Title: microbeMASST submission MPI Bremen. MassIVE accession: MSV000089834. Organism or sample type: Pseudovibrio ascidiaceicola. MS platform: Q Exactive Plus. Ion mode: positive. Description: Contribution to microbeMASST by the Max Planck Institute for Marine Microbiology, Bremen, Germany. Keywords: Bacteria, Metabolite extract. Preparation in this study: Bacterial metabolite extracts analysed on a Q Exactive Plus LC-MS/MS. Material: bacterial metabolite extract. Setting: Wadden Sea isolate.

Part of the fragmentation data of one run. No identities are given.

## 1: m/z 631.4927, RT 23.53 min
586.435  12;
530.374  53;
474.312  100;
418.247  8;
184.073  12;
66.990  9

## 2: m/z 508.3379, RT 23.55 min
353.303  54;
313.008  2;
271.981  16;
254.246  6;
215.956  6;
97.101  3;
95.085  2;
89.060  2;
81.070  2;
76.076  6;
58.066  100

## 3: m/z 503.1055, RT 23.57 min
415.034  9;
359.027  12;
344.975  33;
326.964  2;
299.060  100;
281.049  13;
239.094  13;
221.084  4;
190.071  3;
167.055  53;
149.044  30;
114.073  4;
91.057  25;
89.060  2;
73.047  14

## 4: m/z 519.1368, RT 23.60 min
501.484  3;
415.035  4;
359.027  11;
344.975  28;
299.060  100;
281.049  12;
239.094  10;
225.042  6;
223.063  4;
221.084  3;
190.071  3;
167.055  36;
149.044  18;
114.073  3;
91.058  20;
73.047  13

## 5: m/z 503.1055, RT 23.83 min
415.034  10;
359.027  14;
344.975  36;
299.060  100;
281.050  12;
239.094  14;
221.084  5;
190.071  5;
167.055  53;
149.044  25;
114.073  4;
91.057  24;
73.047  14

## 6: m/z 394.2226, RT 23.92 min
353.197  34;
351.182  38;
349.165  26;
283.119  15;
281.105  10;
269.103  14;
267.087  13;
255.088  12;
253.072  9;
241.072  13;
239.056  10;
237.114  9;
227.056  19;
226.036  9;
225.042  9;
217.036  19;
213.041  38;
212.021  12;
209.083  13;
203.020  59;
199.025  44;
195.067  18;
189.005  100;
185.010  39;
181.051  20;
174.989  33;
170.994  21;
167.035  11

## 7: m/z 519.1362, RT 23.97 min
501.484  4;
415.036  5;
359.027  10;
344.975  27;
326.963  2;
299.060  100;
283.030  3;
281.049  13;
239.094  8;
225.042  5;
223.062  4;
221.084  4;
190.071  3;
167.055  37;
149.044  21;
114.073  3;
91.058  18;
81.070  2;
73.047  14

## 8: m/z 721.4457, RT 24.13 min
397.213  2;
381.156  3;
379.210  2;
365.189  2;
363.212  22;
347.218  100;
317.089  2;
225.109  6;
184.073  7;
109.101  3;
95.086  3;
83.086  2;
81.070  3

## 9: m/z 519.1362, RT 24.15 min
501.483  3;
415.036  5;
359.027  10;
344.975  29;
299.060  100;
283.030  2;
281.049  14;
239.094  8;
225.043  5;
223.063  5;
221.084  3;
190.071  2;
167.055  34;
149.044  23;
91.058  19;
73.047  17

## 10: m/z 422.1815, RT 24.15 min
422.181  9;
399.165  25;
381.155  91;
377.261  16;
363.145  22;
353.163  19;
347.217  60;
329.207  12;
323.182  12;
321.098  21;
297.098  9;
243.053  16;
237.146  12;
226.037  8;
217.036  8;
215.056  10;
214.049  13;
213.041  86;
212.021  8;
203.020  61;
199.026  20;
197.047  13;
189.005  100;
185.010  39;
179.142  49;
174.989  40;
170.994  18;
169.052  9

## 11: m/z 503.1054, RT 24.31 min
415.035  10;
359.026  15;
344.975  29;
299.060  100;
281.049  11;
239.094  13;
221.083  5;
190.071  4;
167.055  51;
149.044  23;
114.073  4;
91.057  23;
73.047  13

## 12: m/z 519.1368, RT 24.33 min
501.484  2;
415.036  5;
367.991  2;
359.027  11;
344.975  25;
299.060  100;
283.029  2;
281.049  12;
239.094  9;
225.042  6;
223.062  3;
221.083  3;
190.071  2;
167.055  36;
149.044  17;
114.073  3;
91.057  23;
73.047  11

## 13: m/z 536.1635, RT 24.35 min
415.035  17;
359.027  14;
344.975  22;
299.060  100;
281.049  13;
239.094  9;
225.042  3;
223.063  7;
221.083  4;
184.072  9;
167.055  30;
149.044  19;
104.107  4;
91.057  11;
73.047  10

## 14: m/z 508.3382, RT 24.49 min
432.112  3;
354.308  4;
353.303  64;
285.302  3;
271.982  24;
254.247  6;
217.042  3;
215.956  10;
198.955  3;
155.010  3;
89.060  4;
85.102  3;
83.086  3;
81.070  4;
76.076  3;
74.097  3;
71.086  4;
69.070  3;
62.061  3;
58.066  100;
57.070  5

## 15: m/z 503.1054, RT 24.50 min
415.035  9;
367.991  2;
359.027  14;
344.975  34;
326.965  2;
322.077  2;
299.060  100;
281.049  14;
239.094  14;
221.083  5;
190.070  4;
167.055  53;
149.044  26;
114.073  4;
91.057  26;
73.047  14

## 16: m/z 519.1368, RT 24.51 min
415.034  6;
359.026  11;
344.975  25;
322.075  2;
299.060  100;
283.029  2;
281.049  12;
239.094  9;
225.041  5;
223.062  5;
221.083  3;
190.071  3;
167.055  36;
149.044  19;
114.073  3;
91.057  20;
73.047  12

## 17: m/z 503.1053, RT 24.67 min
415.035  10;
367.990  2;
359.026  13;
344.975  35;
299.060  100;
281.049  14;
239.094  13;
221.084  5;
190.070  4;
167.055  53;
149.044  25;
114.073  4;
91.057  25;
73.047  14

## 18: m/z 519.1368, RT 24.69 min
415.035  5;
367.990  2;
359.026  11;
344.975  28;
299.060  100;
281.049  14;
239.094  10;
225.042  6;
223.063  3;
221.083  2;
190.070  3;
167.055  38;
149.044  18;
114.073  4;
91.057  20;
73.047  11

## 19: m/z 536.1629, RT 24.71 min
415.035  17;
359.027  14;
344.975  22;
299.060  100;
281.049  13;
239.094  9;
225.042  3;
223.063  5;
221.083  4;
184.072  6;
167.055  31;
149.044  18;
104.107  2;
91.057  10;
73.047  9

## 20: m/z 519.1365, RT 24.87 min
415.035  5;
367.992  2;
359.027  11;
344.975  27;
299.060  100;
283.029  2;
281.049  11;
239.094  9;
225.042  5;
223.063  4;
221.083  3;
190.071  3;
167.055  37;
149.044  19;
114.073  4;
91.057  21;
73.047  12

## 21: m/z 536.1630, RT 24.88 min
415.035  17;
359.026  13;
344.975  21;
299.060  100;
281.049  13;
239.094  10;
225.042  4;
223.063  7;
221.083  4;
184.072  5;
167.055  31;
149.044  17;
104.106  2;
91.057  10;
73.047  10

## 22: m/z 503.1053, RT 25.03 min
415.035  9;
367.991  2;
359.027  15;
344.975  32;
326.965  2;
322.077  2;
299.060  100;
281.049  13;
239.094  13;
221.083  5;
190.070  4;
167.055  54;
149.044  26;
119.085  3;
114.073  5;
91.057  26;
73.047  16

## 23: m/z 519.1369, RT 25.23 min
415.035  6;
359.027  10;
344.975  26;
322.075  2;
299.060  100;
283.029  2;
281.049  13;
239.094  9;
225.042  6;
223.063  4;
221.083  3;
190.071  2;
167.055  37;
149.044  19;
114.073  4;
91.057  22;
73.047  13

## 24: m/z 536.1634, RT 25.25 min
415.035  15;
359.027  12;
344.975  20;
299.060  100;
281.049  13;
239.094  9;
225.042  3;
223.063  6;
221.083  3;
184.073  4;
167.055  30;
149.044  18;
91.057  11;
73.047  8

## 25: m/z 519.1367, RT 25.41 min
415.035  4;
367.991  2;
359.026  12;
344.975  27;
326.965  2;
299.060  100;
283.030  3;
281.049  13;
239.094  10;
225.042  5;
223.063  5;
221.083  3;
190.071  2;
167.055  36;
149.044  18;
114.073  3;
91.058  21;
73.047  14

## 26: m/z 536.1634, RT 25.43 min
415.035  16;
359.026  12;
344.975  22;
299.060  100;
281.049  14;
239.094  10;
225.042  4;
223.063  6;
221.083  3;
190.070  2;
184.072  4;
167.055  29;
149.044  18;
91.057  10;
73.047  9

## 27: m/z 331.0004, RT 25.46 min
176.988  10;
174.991  5;
100.988  3;
98.984  100

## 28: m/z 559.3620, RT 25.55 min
559.367  13;
541.352  4;
538.583  2;
526.364  100;
525.355  3;
516.341  2;
503.281  3;
486.424  3;
441.264  3;
407.223  2;
382.383  2;
336.204  2;
142.907  2;
95.085  2;
89.060  4;
67.885  4;
57.070  9

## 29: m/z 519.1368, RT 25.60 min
415.034  4;
367.991  2;
359.027  11;
344.975  26;
299.060  100;
283.030  2;
281.049  14;
239.094  10;
225.042  5;
223.063  4;
221.083  3;
190.071  3;
167.055  35;
149.044  18;
114.073  3;
91.057  21;
73.047  12

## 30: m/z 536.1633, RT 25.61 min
415.035  18;
359.027  13;
344.975  21;
299.060  100;
281.049  13;
239.094  9;
225.042  3;
223.062  6;
221.084  3;
190.071  3;
184.072  4;
167.055  30;
149.044  18;
91.057  10;
73.047  9

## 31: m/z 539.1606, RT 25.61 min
418.033  33;
417.036  13;
362.026  19;
361.026  5;
347.974  25;
346.973  18;
345.975  17;
302.058  83;
301.058  100;
300.061  83;
299.061  54;
284.049  15;
282.050  14;
265.270  6;
264.268  8;
241.092  6;
240.093  7;
239.094  5;
169.052  14;
168.055  24;
167.054  47;
151.041  6;
150.044  6;
149.044  29;
91.057  35;
81.070  5;
73.047  17;
57.070  6

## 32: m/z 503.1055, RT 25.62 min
415.035  13;
367.991  3;
359.026  15;
344.975  38;
322.076  3;
299.060  100;
281.050  12;
239.094  15;
221.084  5;
167.055  49;
149.044  26;
114.073  4;
91.057  21;
73.047  15;
66.988  3

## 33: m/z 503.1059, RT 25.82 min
415.036  12;
367.991  3;
359.027  13;
344.975  37;
341.016  2;
299.061  100;
281.049  13;
239.094  15;
221.083  4;
190.070  3;
167.055  51;
149.044  24;
114.073  3;
91.057  23;
73.047  14

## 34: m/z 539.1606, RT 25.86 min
418.035  39;
417.033  18;
362.024  16;
361.025  15;
360.027  8;
347.972  32;
346.973  41;
345.974  8;
302.058  88;
301.058  100;
300.061  90;
299.060  61;
284.048  8;
283.048  22;
282.050  9;
265.272  15;
264.267  6;
241.090  7;
225.060  7;
169.051  26;
168.055  27;
167.055  68;
151.041  8;
150.044  9;
149.044  27;
91.057  33;
73.047  17;
67.887  5

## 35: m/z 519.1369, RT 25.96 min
415.034  5;
359.026  10;
344.975  26;
299.060  100;
283.029  3;
281.049  13;
239.094  10;
225.042  5;
223.063  4;
221.084  3;
190.071  3;
167.055  36;
149.044  18;
114.073  3;
91.057  22;
73.047  13

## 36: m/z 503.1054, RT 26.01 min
415.034  9;
367.992  3;
359.027  14;
344.975  32;
326.963  3;
322.077  3;
299.060  100;
281.050  12;
239.094  14;
221.083  4;
190.070  5;
167.055  48;
149.044  24;
114.073  3;
91.057  23;
73.047  15

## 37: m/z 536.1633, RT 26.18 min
415.035  16;
359.027  15;
344.975  23;
299.060  100;
281.049  14;
239.094  10;
225.042  4;
223.063  7;
221.083  4;
190.071  2;
184.073  4;
167.055  31;
149.044  18;
91.057  12;
73.047  9

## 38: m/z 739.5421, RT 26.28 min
598.485  3;
340.291  3;
195.002  13;
185.076  14;
184.073  100;
95.086  3;
86.096  7;
81.070  4;
74.097  3

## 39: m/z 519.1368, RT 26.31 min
501.482  2;
418.257  3;
415.035  5;
362.193  4;
359.027  11;
344.975  26;
322.076  2;
299.060  100;
283.030  3;
281.049  13;
239.094  8;
225.042  5;
223.063  5;
221.083  4;
190.070  2;
167.055  34;
149.044  16;
114.073  3;
91.057  23;
73.047  11

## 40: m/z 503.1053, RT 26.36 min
415.035  8;
359.027  15;
344.975  37;
322.075  3;
299.060  100;
281.049  13;
239.094  11;
221.084  4;
190.071  4;
167.055  50;
149.044  25;
114.073  3;
91.057  24;
73.047  14

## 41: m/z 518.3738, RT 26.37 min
500.481  15;
473.316  11;
417.253  59;
361.191  100;
305.129  5;
299.061  12;
280.261  7;
264.260  2;
263.256  5;
262.251  15;
167.055  4;
95.085  4;
81.070  3

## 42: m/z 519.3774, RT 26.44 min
501.483  2;
474.319  3;
418.257  15;
417.255  3;
415.034  4;
362.194  19;
361.190  10;
359.027  10;
344.974  28;
326.965  2;
299.060  100;
281.049  12;
239.094  8;
225.042  5;
223.063  4;
221.084  2;
190.070  3;
167.055  38;
149.044  17;
114.073  4;
91.057  21;
81.070  2;
73.047  13

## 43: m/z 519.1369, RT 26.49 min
501.482  2;
474.319  3;
418.257  17;
417.253  4;
415.035  5;
367.990  2;
362.194  19;
361.190  10;
359.026  10;
344.975  24;
326.963  2;
299.060  100;
283.030  2;
281.049  13;
239.094  8;
225.041  5;
223.063  5;
221.083  3;
190.071  3;
167.055  36;
149.044  16;
114.073  3;
91.057  18;
73.047  11

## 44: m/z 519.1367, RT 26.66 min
501.483  3;
415.035  6;
359.027  11;
344.975  26;
299.060  100;
281.049  14;
263.255  3;
239.094  8;
225.041  5;
223.063  4;
221.083  4;
190.071  3;
167.055  38;
149.044  18;
114.073  4;
95.086  3;
91.057  21;
73.047  13

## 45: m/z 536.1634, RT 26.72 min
415.035  16;
359.027  14;
344.975  22;
299.060  100;
281.049  15;
262.251  5;
239.094  9;
225.042  3;
223.063  6;
221.084  3;
190.070  2;
184.073  5;
167.055  31;
149.044  16;
91.057  12;
73.047  7

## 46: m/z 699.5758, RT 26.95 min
574.551  15;
556.543  91;
453.512  3;
337.684  3;
318.314  47;
280.262  17;
248.863  3;
240.855  2;
195.001  3;
185.076  17;
184.073  100;
133.063  3;
119.085  46;
107.086  3;
101.071  3;
97.101  3;
95.086  3;
83.086  3;
81.070  4;
79.055  3;
69.070  3;
67.055  4;
57.070  4;
55.055  3
